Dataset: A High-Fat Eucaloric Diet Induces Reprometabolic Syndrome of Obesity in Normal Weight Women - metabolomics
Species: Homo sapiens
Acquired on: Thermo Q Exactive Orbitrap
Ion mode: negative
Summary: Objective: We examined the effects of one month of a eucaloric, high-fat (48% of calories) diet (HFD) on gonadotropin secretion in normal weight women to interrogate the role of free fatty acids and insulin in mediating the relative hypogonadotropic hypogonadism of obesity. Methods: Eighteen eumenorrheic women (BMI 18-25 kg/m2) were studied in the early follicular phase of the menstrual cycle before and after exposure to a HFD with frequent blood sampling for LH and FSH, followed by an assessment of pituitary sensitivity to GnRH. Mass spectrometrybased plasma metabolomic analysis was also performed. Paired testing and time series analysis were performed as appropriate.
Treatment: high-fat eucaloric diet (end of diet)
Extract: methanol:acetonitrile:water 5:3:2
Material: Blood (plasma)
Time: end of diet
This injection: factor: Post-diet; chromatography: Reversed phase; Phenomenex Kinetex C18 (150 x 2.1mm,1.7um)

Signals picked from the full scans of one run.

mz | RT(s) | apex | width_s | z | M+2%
566.347 | 125 | 3.7e5 | 8 | 1 | -
73.028 | 125 | 2.4e5 | 38 | - | -
286.203 | 125 | 1.6e5 | 2 | - | -
583.382 | 125 | 1.0e5 | 14 | - | -
435.279 | 125 | 9.0e4 | 19 | - | -
445.192 | 125 | 8.3e4 | 3 | - | -
226.181 | 125 | 6.3e4 | 2 | - | -
552.332 | 125 | 5.9e4 | 6 | - | -
331.192 | 125 | 5.5e4 | 2 | - | -
580.363 | 125 | 3.5e5 | 11 | 1 | -
431.177 | 125 | 2.5e5 | 4 | 1 | -
271.192 | 125 | 1.7e5 | 3 | - | -
155.107 | 125 | 9.7e4 | 7 | - | -
422.258 | 125 | 8.1e4 | 8 | - | -
335.223 | 125 | 6.8e4 | 3 | - | -
295.155 | 125 | 5.9e4 | 3 | - | -
197.191 | 125 | 5.6e4 | 3 | - | -
762.508 | 125 | 5.5e4 | 2 | - | -
157.061 | 125 | 4.9e4 | 2 | - | -
379.198 | 125 | 4.9e4 | 4 | - | -
215.165 | 126 | 3.1e5 | 11 | - | -
277.145 | 126 | 1.4e5 | 4 | - | -
420.287 | 126 | 1.2e5 | 8 | - | -
339.236 | 126 | 9.2e4 | 20 | - | -
164.950 | 126 | 7.5e4 | 2 | - | -
367.198 | 126 | 7.0e4 | 9 | - | -
295.192 | 126 | 5.0e4 | 2 | - | -
295.228 | 126 | 4.2e4 | 6 | - | -
421.149 | 126 | 1.8e5 | 11 | 1 | -
347.226 | 126 | 6.3e4 | 6 | - | -
112.986 | 126 | 5.9e4 | 8 | - | -
167.107 | 127 | 2.3e5 | 4 | - | -
481.266 | 127 | 8.2e4 | 10 | - | -
353.184 | 127 | 7.7e4 | 9 | - | -
395.240 | 127 | 4.0e4 | 3 | - | -
436.283 | 127 | 4.0e4 | 4 | - | -
403.253 | 127 | 3.9e5 | 11 | 1 | -
282.208 | 127 | 3.1e5 | 5 | 1 | -
371.139 | 127 | 2.6e5 | 7 | - | -
283.192 | 127 | 2.3e5 | 13 | - | -
209.118 | 127 | 2.0e5 | 12 | - | -
407.283 | 127 | 1.4e5 | 19 | - | -
497.168 | 127 | 8.1e4 | 7 | - | -
333.210 | 127 | 7.2e4 | 7 | - | -
357.229 | 127 | 6.2e4 | 7 | - | -
207.139 | 127 | 6.2e4 | 2 | - | -
225.186 | 127 | 4.8e4 | 2 | - | -
417.268 | 127 | 3.2e5 | 15 | 1 | -
193.123 | 127 | 2.9e5 | 3 | - | -
219.102 | 127 | 9.6e4 | 2 | - | -
411.385 | 127 | 6.6e4 | 5 | - | -
468.191 | 128 | 2.5e5 | 11 | - | -
805.580 | 128 | 5.6e4 | 4 | - | -
158.975 | 128 | 5.5e4 | 9 | - | -
329.234 | 128 | 3.5e4 | 3 | - | -
309.208 | 128 | 2.8e5 | 3 | - | -
359.263 | 128 | 2.1e5 | 8 | 1 | -
205.123 | 128 | 1.2e5 | 2 | - | -
102.955 | 128 | 9.2e4 | 21 | - | -
213.186 | 128 | 6.8e4 | 17 | - | -
371.066 | 128 | 5.8e4 | 2 | - | -
762.585 | 128 | 5.2e4 | 3 | - | -
249.150 | 128 | 4.7e4 | 2 | - | -
211.134 | 128 | 2.7e5 | 3 | - | -
460.206 | 128 | 1.2e5 | 3 | - | -
137.054 | 129 | 5.7e4 | 3 | - | -
218.104 | 129 | 7.5e4 | 2 | - | -
469.193 | 129 | 7.2e4 | 9 | - | -
203.057 | 129 | 4.2e4 | 2 | - | -
384.177 | 129 | 3.4e5 | 10 | - | -
229.181 | 129 | 3.2e5 | 7 | 1 | -
425.131 | 129 | 1.1e5 | 15 | - | -
842.592 | 129 | 8.0e4 | 16 | - | -
405.250 | 129 | 6.9e4 | 10 | - | -
738.509 | 130 | 3.6e5 | 20 | - | -
285.207 | 130 | 2.7e5 | 2 | - | -
433.152 | 130 | 1.8e5 | 10 | 1 | -
225.110 | 130 | 1.4e5 | 2 | - | -
818.592 | 130 | 1.2e5 | 19 | - | -
793.583 | 130 | 1.1e5 | 18 | - | -
375.258 | 130 | 4.8e4 | 2 | - | -
816.578 | 130 | 2.5e5 | 24 | 1 | -
490.149 | 130 | 2.5e5 | 11 | - | -
385.171 | 130 | 1.4e5 | 10 | - | -
371.244 | 130 | 1.3e5 | 3 | - | -
297.207 | 130 | 8.6e4 | 4 | - | -
431.177 | 130 | 2.1e5 | 3 | - | -
361.242 | 130 | 5.4e4 | 3 | - | -
91.020 | 131 | 1.4e5 | 2 | - | -
241.084 | 131 | 7.2e4 | 3 | - | -
219.139 | 131 | 6.0e4 | 2 | - | -
775.547 | 131 | 6.0e4 | 3 | - | -
864.576 | 131 | 5.0e4 | 5 | - | -
225.149 | 131 | 1.2e5 | 3 | - | -
297.047 | 132 | 2.5e5 | 2 | - | -
253.181 | 132 | 1.7e5 | 2 | - | -
491.144 | 132 | 1.0e5 | 11 | - | -
335.223 | 132 | 1.0e5 | 2 | - | -
717.528 | 132 | 8.8e4 | 17 | - | -
480.310 | 132 | 6.1e4 | 4 | - | -
359.084 | 132 | 1.6e5 | 2 | - | -
521.389 | 132 | 1.0e5 | 8 | - | -
345.283 | 132 | 5.7e4 | 4 | - | -
169.061 | 132 | 4.8e4 | 4 | - | -
792.578 | 132 | 1.9e5 | 25 | - | -
357.247 | 132 | 1.3e5 | 16 | - | -
257.212 | 132 | 1.1e5 | 3 | - | -
467.252 | 132 | 1.1e5 | 28 | - | -
506.138 | 132 | 6.0e4 | 11 | - | -
405.305 | 133 | 3.0e5 | 16 | - | -
739.512 | 133 | 1.9e5 | 20 | 1 | -
723.517 | 133 | 1.2e5 | 24 | 1 | -
421.300 | 133 | 1.2e5 | 17 | - | -
367.225 | 133 | 1.1e5 | 9 | - | -
343.268 | 133 | 9.3e4 | 12 | - | -
793.548 | 133 | 7.6e4 | 6 | - | -
507.369 | 133 | 7.6e4 | 2 | - | -
216.853 | 133 | 7.4e4 | 3 | - | -
329.234 | 133 | 6.3e4 | 4 | - | -
239.165 | 133 | 5.9e4 | 2 | - | -
714.509 | 133 | 5.6e4 | 4 | - | -
257.176 | 133 | 3.5e5 | 2 | - | -
315.254 | 133 | 1.3e5 | 5 | - | -
94.003 | 133 | 1.2e5 | 5 | - | -
129.975 | 133 | 7.5e4 | 17 | - | -
72.992 | 133 | 6.5e4 | 3 | - | -
242.184 | 133 | 5.2e4 | 4 | - | -
354.203 | 134 | 1.3e5 | 10 | - | -
762.508 | 134 | 5.8e4 | 9 | - | -
241.181 | 134 | 3.2e5 | 8 | - | -
255.197 | 134 | 1.9e5 | 11 | - | -
353.209 | 134 | 1.8e5 | 13 | - | -
299.223 | 134 | 1.1e5 | 2 | - | -
139.061 | 134 | 7.6e4 | 3 | - | -
501.435 | 134 | 2.1e5 | 2 | - | -
239.126 | 134 | 2.0e5 | 2 | - | -
477.344 | 134 | 2.0e5 | 2 | - | -
453.322 | 134 | 9.9e4 | 1 | - | -
647.206 | 134 | 6.9e4 | 3 | - | -
313.181 | 135 | 1.3e5 | 1 | - | -
701.534 | 135 | 8.4e4 | 16 | - | -
126.030 | 135 | 8.7e4 | 8 | - | -
237.150 | 135 | 3.1e5 | 2 | - | -
295.228 | 135 | 2.4e5 | 3 | - | -
127.050 | 135 | 1.9e5 | 65 | - | -
221.154 | 135 | 1.1e5 | 3 | - | -
85.003 | 135 | 1.0e5 | 2 | - | -
271.228 | 136 | 4.0e5 | 3 | 1 | -
243.197 | 136 | 3.1e5 | 7 | - | -
293.213 | 136 | 9.4e4 | 4 | - | -
536.382 | 136 | 7.0e4 | 5 | - | -
267.197 | 136 | 9.2e4 | 5 | - | -
740.521 | 136 | 7.5e4 | 4 | - | -
339.327 | 136 | 6.7e4 | 3 | - | -
137.071 | 137 | 1.4e5 | 22 | - | -
240.089 | 137 | 1.1e5 | 2 | - | -
94.028 | 137 | 9.8e4 | 6 | - | -
137.054 | 137 | 9.8e4 | 5 | - | -
186.086 | 137 | 9.3e4 | 3 | - | -
255.136 | 137 | 8.0e4 | 3 | - | -
341.174 | 137 | 2.7e5 | 11 | - | -
112.050 | 137 | 1.9e5 | 21 | - | -
106.036 | 137 | 1.8e5 | 4 | - | -
192.077 | 137 | 1.7e5 | 69 | - | -
152.082 | 137 | 1.5e5 | 17 | - | -
611.406 | 137 | 1.4e5 | 10 | - | -
545.264 | 137 | 1.4e5 | 15 | - | -
531.249 | 137 | 1.3e5 | 23 | - | -
431.319 | 137 | 1.1e5 | 5 | - | -
549.290 | 137 | 9.7e4 | 10 | - | -
221.104 | 137 | 8.9e4 | 6 | - | -
793.549 | 137 | 8.5e4 | 2 | - | -
481.302 | 137 | 7.2e4 | 8 | - | -
724.528 | 137 | 7.1e4 | 2 | - | -
122.032 | 137 | 6.6e4 | 4 | - | -
451.292 | 137 | 6.6e4 | 2 | - | -
217.109 | 137 | 6.4e4 | 3 | - | -
467.233 | 137 | 3.3e5 | 23 | - | -
521.259 | 137 | 1.8e5 | 27 | - | -
449.295 | 137 | 1.7e5 | 12 | - | -
406.308 | 137 | 9.4e4 | 13 | - | -
617.483 | 137 | 8.2e4 | 7 | - | -
247.170 | 138 | 2.4e5 | 2 | - | -
535.274 | 138 | 1.6e5 | 23 | - | -
429.301 | 138 | 1.0e5 | 1 | - | -
776.560 | 138 | 1.0e5 | 18 | - | -
343.268 | 138 | 7.7e4 | 3 | - | -
166.040 | 138 | 3.3e5 | 2 | - | -
149.009 | 138 | 1.9e5 | 2 | - | -
433.103 | 138 | 1.6e5 | 1 | - | -
387.098 | 138 | 1.5e5 | 2 | - | -
116.931 | 138 | 6.7e4 | 5 | - | -
366.268 | 138 | 5.6e4 | 3 | - | -
313.239 | 139 | 3.1e5 | 5 | - | -
297.244 | 139 | 3.9e5 | 4 | 1 | -
112.039 | 140 | 8.2e4 | 9 | - | -
439.256 | 140 | 6.1e4 | 2 | - | -
72.992 | 140 | 8.6e4 | 7 | - | -
283.228 | 140 | 1.1e5 | 3 | - | -
354.203 | 140 | 7.8e4 | 3 | - | -
216.853 | 140 | 7.5e4 | 6 | - | -
617.483 | 140 | 6.7e4 | 4 | - | -
110.071 | 141 | 2.4e5 | 10 | - | -
111.055 | 141 | 2.0e5 | 65 | - | -
163.098 | 141 | 1.9e5 | 8 | - | -
219.088 | 141 | 1.6e5 | 24 | - | -
148.087 | 141 | 1.5e5 | 15 | - | -
468.235 | 141 | 1.0e5 | 25 | - | -
208.062 | 141 | 8.5e4 | 3 | - | -
154.040 | 141 | 8.3e4 | 5 | - | -
100.003 | 141 | 7.9e4 | 5 | - | -
172.087 | 141 | 7.5e4 | 4 | - | -
137.054 | 141 | 7.3e4 | 2 | - | -
175.081 | 141 | 6.9e4 | 3 | - | -
135.894 | 141 | 6.2e4 | 2 | - | -
94.028 | 141 | 1.1e5 | 7 | - | -
250.145 | 142 | 3.2e5 | 2 | - | -
612.332 | 142 | 7.1e4 | 8 | - | -
657.335 | 142 | 6.1e4 | 3 | - | -
240.108 | 142 | 6.7e4 | 3 | - | -
257.212 | 143 | 2.2e5 | 6 | - | -
387.294 | 143 | 8.7e4 | 5 | - | -
389.258 | 143 | 1.4e5 | 14 | - | -
509.261 | 143 | 1.3e5 | 23 | - | -
149.071 | 143 | 5.9e4 | 4 | - | -
117.044 | 143 | 2.9e5 | 18 | - | -
202.109 | 143 | 2.8e5 | 16 | - | -
179.093 | 143 | 1.8e5 | 15 | - | -
190.109 | 143 | 1.6e5 | 18 | - | -
319.143 | 143 | 1.4e5 | 19 | - | -
216.125 | 143 | 1.1e5 | 5 | - | -
134.046 | 143 | 1.1e5 | 3 | - | -
217.120 | 143 | 9.8e4 | 10 | - | -
135.038 | 143 | 9.2e4 | 6 | - | -
220.084 | 143 | 8.2e4 | 4 | - | -
126.030 | 143 | 8.2e4 | 7 | - | -
135.075 | 143 | 7.6e4 | 8 | - | -
174.041 | 143 | 7.1e4 | 3 | - | -
189.097 | 143 | 7.1e4 | 3 | - | -
159.938 | 144 | 7.4e4 | 3 | - | -
249.186 | 144 | 3.3e5 | 2 | - | -
361.278 | 144 | 1.2e5 | 36 | - | -
139.069 | 144 | 7.4e4 | 3 | - | -
443.280 | 145 | 3.9e5 | 2 | - | -
299.259 | 145 | 3.5e5 | 4 | - | -
275.202 | 145 | 3.0e5 | 2 | - | -
267.158 | 145 | 2.8e5 | 2 | - | -
409.262 | 145 | 1.1e5 | 22 | - | -
169.061 | 145 | 9.0e4 | 4 | - | -
215.105 | 145 | 3.7e5 | 8 | - | -
224.094 | 145 | 3.6e5 | 7 | - | -
254.116 | 145 | 3.2e5 | 6 | - | -
241.121 | 145 | 3.2e5 | 7 | - | -
175.098 | 145 | 2.8e5 | 10 | - | -
226.110 | 145 | 2.8e5 | 14 | - | -
257.116 | 145 | 2.4e5 | 2 | - | -
218.104 | 145 | 2.3e5 | 18 | - | -
779.518 | 145 | 2.2e5 | 17 | 1 | -
280.132 | 145 | 2.1e5 | 3 | - | -
268.132 | 145 | 2.1e5 | 7 | - | -
176.082 | 145 | 2.0e5 | 12 | - | -
307.143 | 145 | 1.6e5 | 22 | - | -
265.121 | 145 | 1.5e5 | 5 | - | -
292.132 | 145 | 1.5e5 | 13 | - | -
238.110 | 145 | 1.4e5 | 11 | - | -
269.116 | 145 | 1.3e5 | 9 | - | -
256.132 | 145 | 1.2e5 | 13 | - | -
282.147 | 145 | 1.2e5 | 2 | - | -
271.132 | 145 | 1.0e5 | 3 | - | -
296.127 | 145 | 1.0e5 | 17 | - | -
284.127 | 145 | 9.9e4 | 8 | - | -
221.104 | 145 | 9.5e4 | 7 | - | -
253.084 | 145 | 9.3e4 | 11 | - | -
123.038 | 145 | 9.0e4 | 3 | - | -
332.138 | 145 | 8.9e4 | 1 | - | -
175.081 | 145 | 8.9e4 | 4 | - | -
168.077 | 145 | 8.2e4 | 13 | - | -
253.096 | 145 | 8.0e4 | 2 | - | -
116.931 | 145 | 7.1e4 | 6 | - | -
366.268 | 145 | 6.4e4 | 3 | - | -
214.109 | 145 | 3.9e5 | 13 | - | -
149.082 | 145 | 3.7e5 | 18 | - | -
133.059 | 145 | 3.7e5 | 18 | - | -
197.083 | 145 | 3.2e5 | 8 | - | -
187.098 | 145 | 2.9e5 | 18 | - | -
253.121 | 145 | 2.8e5 | 6 | - | -
229.121 | 145 | 2.1e5 | 3 | - | -
131.060 | 145 | 1.9e5 | 12 | - | -
160.087 | 145 | 1.8e5 | 18 | - | -
137.082 | 145 | 1.6e5 | 5 | - | -
236.094 | 145 | 1.5e5 | 22 | - | -
255.136 | 145 | 1.2e5 | 8 | - | -
235.074 | 145 | 1.1e5 | 5 | - | -
192.088 | 145 | 1.1e5 | 19 | - | -
228.125 | 145 | 1.1e5 | 9 | - | -
267.100 | 145 | 8.6e4 | 19 | - | -
205.109 | 145 | 7.8e4 | 13 | - | -
110.023 | 145 | 7.4e4 | 13 | - | -
122.071 | 146 | 3.5e5 | 16 | - | -
106.043 | 146 | 2.9e5 | 16 | - | -
281.127 | 146 | 1.2e5 | 15 | - | -
268.096 | 146 | 9.1e4 | 5 | - | -
77.013 | 146 | 8.3e4 | 8 | - | -
193.072 | 146 | 2.0e5 | 13 | - | -
124.014 | 146 | 1.6e5 | 4 | - | -
189.097 | 146 | 9.7e4 | 7 | - | -
177.041 | 146 | 8.5e4 | 5 | - | -
273.111 | 146 | 7.5e4 | 4 | - | -
463.344 | 146 | 6.7e4 | 2 | - | -
513.238 | 146 | 1.2e5 | 26 | - | -
702.598 | 146 | 7.3e4 | 3 | - | -
299.202 | 147 | 3.4e5 | 1 | - | -
555.482 | 147 | 9.5e4 | 2 | - | -
203.093 | 147 | 2.8e5 | 14 | - | -
141.066 | 147 | 9.9e4 | 51 | - | -
162.030 | 147 | 7.8e4 | 6 | - | -
144.043 | 147 | 7.4e4 | 4 | - | -
165.040 | 148 | 3.0e5 | 3 | - | -
223.028 | 148 | 2.0e5 | 2 | - | -
240.058 | 148 | 1.1e5 | 2 | - | -
154.040 | 148 | 7.5e4 | 5 | - | -
116.931 | 148 | 6.9e4 | 3 | - | -
701.534 | 148 | 1.0e5 | 6 | - | -
241.057 | 148 | 9.7e4 | 1 | - | -
483.369 | 148 | 8.8e4 | 3 | - | -
207.105 | 148 | 7.1e4 | 6 | - | -
116.924 | 148 | 7.0e4 | 3 | - | -
671.351 | 148 | 9.6e4 | 13 | - | -
125.071 | 148 | 7.9e4 | 15 | - | -
294.148 | 148 | 6.5e4 | 5 | - | -
470.286 | 149 | 2.0e5 | 23 | - | -
527.254 | 149 | 1.6e5 | 27 | - | -
526.203 | 149 | 1.5e5 | 30 | - | -
168.077 | 149 | 9.9e4 | 14 | - | -
97.003 | 149 | 9.7e4 | 24 | - | -
341.270 | 149 | 9.3e4 | 4 | - | -
139.061 | 149 | 8.2e4 | 6 | - | -
472.259 | 149 | 7.5e4 | 5 | - | -
509.362 | 149 | 7.3e4 | 7 | - | -
271.228 | 149 | 2.4e5 | 6 | - | -
492.282 | 149 | 1.6e5 | 20 | - | -
101.034 | 149 | 8.0e4 | 9 | - | -
186.086 | 149 | 7.8e4 | 3 | - | -
218.068 | 149 | 7.4e4 | 8 | - | -
158.974 | 149 | 7.0e4 | 4 | - | -
246.100 | 149 | 1.3e5 | 15 | - | -
164.057 | 149 | 1.0e5 | 9 | - | -
177.041 | 149 | 9.1e4 | 2 | - | -
124.058 | 149 | 8.9e4 | 19 | - | -
72.992 | 149 | 8.5e4 | 13 | - | -
123.038 | 149 | 7.6e4 | 4 | - | -
178.081 | 149 | 7.5e4 | 9 | - | -
228.125 | 150 | 8.0e4 | 3 | - | -
143.070 | 150 | 6.2e4 | 4 | - | -
172.087 | 150 | 7.2e4 | 4 | - | -
184.070 | 150 | 6.8e4 | 3 | - | -
471.264 | 150 | 3.2e5 | 22 | - | -
208.062 | 151 | 1.0e5 | 18 | - | -
332.138 | 151 | 1.0e5 | 4 | - | -
481.303 | 151 | 9.8e4 | 12 | - | -
188.082 | 151 | 8.8e4 | 5 | - | -
298.247 | 151 | 8.1e4 | 2 | - | -
235.074 | 151 | 8.0e4 | 7 | - | -
221.104 | 151 | 6.9e4 | 3 | - | -
212.069 | 151 | 6.5e4 | 2 | - | -
164.082 | 151 | 3.2e5 | 56 | - | -
77.258 | 151 | 1.2e5 | 1 | - | -
213.097 | 151 | 1.2e5 | 14 | - | -
213.078 | 151 | 1.1e5 | 18 | - | -
290.116 | 151 | 9.3e4 | 14 | - | -
211.081 | 151 | 8.8e4 | 3 | - | -
107.060 | 151 | 8.3e4 | 3 | - | -
255.136 | 151 | 8.3e4 | 3 | - | -
209.083 | 151 | 8.3e4 | 3 | - | -
127.014 | 151 | 7.4e4 | 6 | - | -
174.041 | 151 | 6.9e4 | 7 | - | -
206.068 | 151 | 6.9e4 | 4 | - | -
113.071 | 151 | 6.6e4 | 4 | - | -
437.328 | 151 | 9.7e4 | 3 | - | -
465.359 | 151 | 8.7e4 | 3 | - | -
112.039 | 151 | 6.8e4 | 8 | - | -
186.067 | 152 | 8.8e4 | 5 | - | -
231.088 | 152 | 7.6e4 | 7 | - | -
294.111 | 152 | 6.9e4 | 5 | - | -
295.143 | 152 | 6.6e4 | 3 | - | -
345.205 | 152 | 1.5e5 | 2 | - | -
685.491 | 152 | 1.4e5 | 2 | - | -
607.513 | 153 | 3.2e5 | 2 | 1 | -
323.223 | 153 | 1.6e5 | 2 | - | -
657.529 | 153 | 2.7e5 | 2 | - | -
239.202 | 153 | 2.4e5 | 3 | - | -
395.220 | 153 | 1.5e5 | 1 | - | -
735.507 | 153 | 1.5e5 | 1 | - | -
776.560 | 153 | 1.1e5 | 7 | - | -
527.201 | 153 | 9.5e4 | 3 | - | -
779.567 | 153 | 9.4e4 | 17 | - | -
701.534 | 153 | 7.9e4 | 5 | - | -
97.328 | 153 | 7.0e4 | 10 | - | -
421.300 | 153 | 6.3e4 | 4 | - | -
171.102 | 153 | 2.6e5 | 3 | - | -
